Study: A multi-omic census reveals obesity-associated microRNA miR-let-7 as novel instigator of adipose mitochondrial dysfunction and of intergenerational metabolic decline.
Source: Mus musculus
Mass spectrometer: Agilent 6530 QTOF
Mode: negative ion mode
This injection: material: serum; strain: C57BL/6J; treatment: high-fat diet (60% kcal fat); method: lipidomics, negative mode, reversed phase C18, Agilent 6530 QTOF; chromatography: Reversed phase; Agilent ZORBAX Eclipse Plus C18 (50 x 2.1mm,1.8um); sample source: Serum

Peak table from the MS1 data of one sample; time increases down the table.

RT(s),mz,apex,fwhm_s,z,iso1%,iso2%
457,890.625,1.4e3,8,-,-,-
457,792.860,1.1e3,9,-,-,-
458,746.594,2.4e3,7,-,-,-
458,423.419,2.2e3,10,1,33,-
458,695.607,2.1e3,3,-,-,-
458,203.029,1.4e3,9,-,-,-
458,695.601,2.3e3,11,-,-,-
458,531.001,1.3e3,10,-,-,-
458,202.032,1.2e3,12,-,-,-
459,856.687,2.6e3,7,1,56,-
459,632.595,2.2e3,7,-,-,-
459,280.979,1.4e3,30,-,-,-
459,722.622,1.1e3,11,-,-,-
460,930.725,3.3e3,7,1,58,34
460,552.036,1.2e3,9,-,-,-
460,892.682,2.7e3,7,1,57,25
460,747.590,1.4e3,8,-,-,-
460,138.021,1.3e3,14,-,-,-
460,681.604,1.2e3,3,-,-,-
460,169.061,1.2e3,9,-,-,-
461,810.913,2.4e3,5,-,-,-
461,101.000,1.6e3,7,-,-,-
461,954.712,2.3e3,7,-,-,-
461,288.018,1.3e3,6,-,-,-
461,869.665,1.2e3,4,-,-,-
462,155.005,2.0e3,4,-,-,-
462,389.289,1.7e3,96,-,-,-
462,159.077,1.4e3,5,-,-,-
462,179.057,1.3e3,15,-,-,-
462,101.019,1.3e3,7,-,-,-
462,423.140,1.2e3,11,-,-,-
463,100.998,2.0e3,6,-,-,-
463,869.650,1.3e3,5,-,-,-
463,842.687,1.1e3,2,-,-,-
463,454.117,1.2e3,44,-,-,-
464,873.026,1.3e3,12,-,-,-
464,960.741,3.7e3,7,1,59,-
464,221.000,1.8e3,31,-,-,-
464,669.601,1.5e3,6,-,-,-
465,499.173,1.4e3,10,-,-,-
465,796.640,1.2e3,5,-,-,-
465,668.606,3.3e3,12,-,-,-
466,321.001,1.6e3,12,-,-,-
466,822.643,1.4e3,7,1,50,-
466,335.033,1.7e3,17,-,-,-
466,202.031,1.5e3,15,-,-,-
466,397.226,1.2e3,41,-,-,-
467,374.992,2.5e3,69,-,-,-
467,223.140,2.1e3,6,-,-,-
467,784.625,1.8e3,7,1,54,-
467,203.025,1.7e3,9,-,-,-
467,718.609,1.6e3,13,1,59,-
467,796.631,1.6e3,7,1,48,-
467,718.614,1.7e3,8,1,56,-
467,746.613,1.6e3,7,1,55,-
467,159.076,1.5e3,6,-,-,-
468,709.648,3.1e3,9,-,-,-
468,806.604,1.7e3,9,1,69,-
468,101.004,1.5e3,3,-,-,-
468,768.639,1.4e3,5,-,-,-
468,181.067,1.2e3,8,-,-,-
468,415.305,1.2e3,22,-,-,-
468,650.608,1.2e3,8,-,-,-
468,367.357,1.2e3,30,-,-,-
468,283.032,2.2e3,27,-,-,-
468,772.662,1.8e3,8,-,-,-
468,744.630,1.7e3,10,-,-,-
468,745.629,1.6e3,11,-,-,-
469,1010.756,3.3e3,7,1,65,-
469,832.623,2.1e3,8,1,60,-
469,227.200,1.3e3,18,-,-,-
469,311.168,1.6e3,43,-,-,-
469,982.999,1.2e3,2,-,-,-
470,337.231,1.7e3,20,-,-,-
470,986.757,3.2e3,11,1,71,38
470,742.650,2.9e3,9,1,52,-
470,809.626,2.4e3,7,-,-,-
470,282.251,2.0e3,44,-,-,-
470,203.030,1.3e3,4,-,-,-
471,485.006,1.2e3,25,-,-,-
471,890.622,1.2e3,7,-,-,-
471,98.941,1.2e3,23,-,-,-
472,305.215,3.0e3,117,-,-,-
472,744.636,1.1e3,5,-,-,-
472,810.658,1.5e3,2,-,-,-
472,220.998,1.4e3,8,-,-,-
473,657.781,1.6e3,6,-,-,-
473,834.634,1.6e3,8,1,57,-
473,448.999,1.6e3,73,-,-,-
473,1173.850,1.2e3,8,-,-,-
473,621.795,1.2e3,3,-,-,-
473,739.662,1.5e3,9,-,-,-
473,202.028,1.2e3,2,-,-,-
474,867.007,1.1e3,70,-,-,-
475,738.656,2.8e3,12,-,-,-
475,983.015,1.3e3,5,-,-,-
476,353.207,1.5e3,8,-,-,-
476,441.000,1.1e3,9,-,-,-
477,134.046,1.2e3,39,-,-,-
477,221.001,1.7e3,7,-,-,-
478,382.011,1.7e3,45,-,-,-
478,100.999,1.6e3,10,-,-,-
479,202.029,1.1e3,3,-,-,-
480,824.694,1.4e3,11,1,72,-
481,311.165,1.3e3,3,-,-,-
481,159.077,1.5e3,8,-,-,-
481,253.031,1.4e3,27,-,-,-
482,362.982,1.6e3,47,-,-,-
482,203.026,1.5e3,23,-,-,-
482,181.069,1.3e3,23,-,-,-
482,223.140,2.2e3,3,-,-,-
483,309.174,2.1e3,19,-,-,-
483,225.017,1.3e3,6,-,-,-
483,765.625,1.2e3,8,-,-,-
483,376.102,1.6e3,6,-,-,-
484,401.134,1.2e3,10,-,-,-
484,403.119,1.1e3,8,-,-,-
484,113.071,2.4e3,8,-,-,-
484,219.005,1.5e3,49,-,-,-
484,499.171,1.1e3,11,-,-,-
485,659.591,2.6e3,7,-,-,-
485,722.663,2.4e3,12,1,54,-
485,98.941,1.4e3,15,-,-,-
485,311.170,1.4e3,5,-,-,-
485,340.123,1.2e3,16,-,-,-
485,238.995,1.2e3,17,-,-,-
485,736.621,3.3e3,6,1,52,-
485,444.983,1.5e3,57,-,-,-
486,660.589,2.7e3,7,1,37,-
486,121.031,2.1e3,62,-,-,-
486,403.004,1.7e3,43,-,-,-
486,220.998,1.6e3,12,-,-,-
486,423.140,1.4e3,9,-,-,-
486,299.143,1.1e3,3,-,-,-
486,203.023,1.3e3,3,-,-,-
487,713.645,1.5e3,12,1,43,-
487,301.010,1.3e3,5,-,-,-
487,523.001,1.1e3,14,-,-,-
488,956.976,1.8e3,100,-,-,-
488,686.607,2.2e3,12,-,-,-
488,485.005,1.3e3,13,-,-,-
489,786.673,2.4e3,8,1,65,-
489,664.622,2.3e3,9,1,56,-
489,130.943,1.2e3,8,-,-,-
489,826.623,3.0e3,7,1,65,28
489,648.628,1.1e3,6,-,-,-
490,756.668,3.4e3,8,1,51,29
490,217.122,2.6e3,27,-,-,-
490,762.623,1.7e3,9,1,63,-
490,546.018,1.4e3,50,-,-,-
490,754.679,1.4e3,8,-,-,-
490,782.649,1.9e3,10,-,-,-
490,202.034,1.3e3,8,-,-,-
490,710.024,1.2e3,39,-,-,-
491,806.648,1.5e3,8,1,59,-
491,634.037,1.2e3,31,-,-,-
491,726.969,1.1e3,5,-,-,-
492,240.978,1.2e3,31,-,-,-
492,375.175,1.2e3,6,-,-,-
492,288.019,1.4e3,3,-,-,-
493,567.010,1.3e3,46,-,-,-
494,155.027,1.4e3,9,-,-,-
494,1014.787,3.1e3,16,-,-,-
494,155.002,2.4e3,34,-,-,-
494,101.002,1.9e3,7,-,-,-
494,203.024,1.3e3,4,-,-,-
495,253.029,1.4e3,8,-,-,-
496,444.987,1.2e3,6,-,-,-
496,720.647,1.3e3,11,1,54,-
496,238.998,1.3e3,14,-,-,-
497,220.997,1.6e3,8,-,-,-
497,311.168,1.4e3,42,-,-,-
497,202.030,1.3e3,17,-,-,-
497,335.038,1.3e3,6,-,-,-
497,159.076,1.6e3,8,-,-,-
497,397.225,1.3e3,74,-,-,-
497,403.118,1.2e3,14,-,-,-
497,838.715,1.1e3,6,1,58,-
498,353.202,2.1e3,80,-,-,-
498,319.230,1.1e3,16,-,-,-
498,225.016,1.5e3,14,-,-,-
498,681.636,1.4e3,4,-,-,-
498,288.014,1.2e3,6,-,-,-
498,159.110,1.1e3,17,-,-,-
499,223.140,2.3e3,8,-,-,-
499,221.000,1.5e3,6,-,-,-
499,608.992,1.4e3,32,-,-,-
499,160.060,1.2e3,10,-,-,-
499,309.174,2.4e3,60,-,-,-
499,1015.792,2.0e3,16,-,-,-
499,1038.790,2.0e3,8,1,74,-
499,203.027,1.6e3,5,-,-,-
500,269.242,1.2e3,14,-,-,-
500,335.034,1.9e3,32,-,-,-
500,401.135,1.3e3,19,-,-,-
500,181.072,1.2e3,3,-,-,-
501,737.685,1.8e3,4,-,-,-
501,375.177,1.3e3,28,-,-,-
501,307.024,1.1e3,14,-,-,-
501,174.002,1.6e3,43,-,-,-
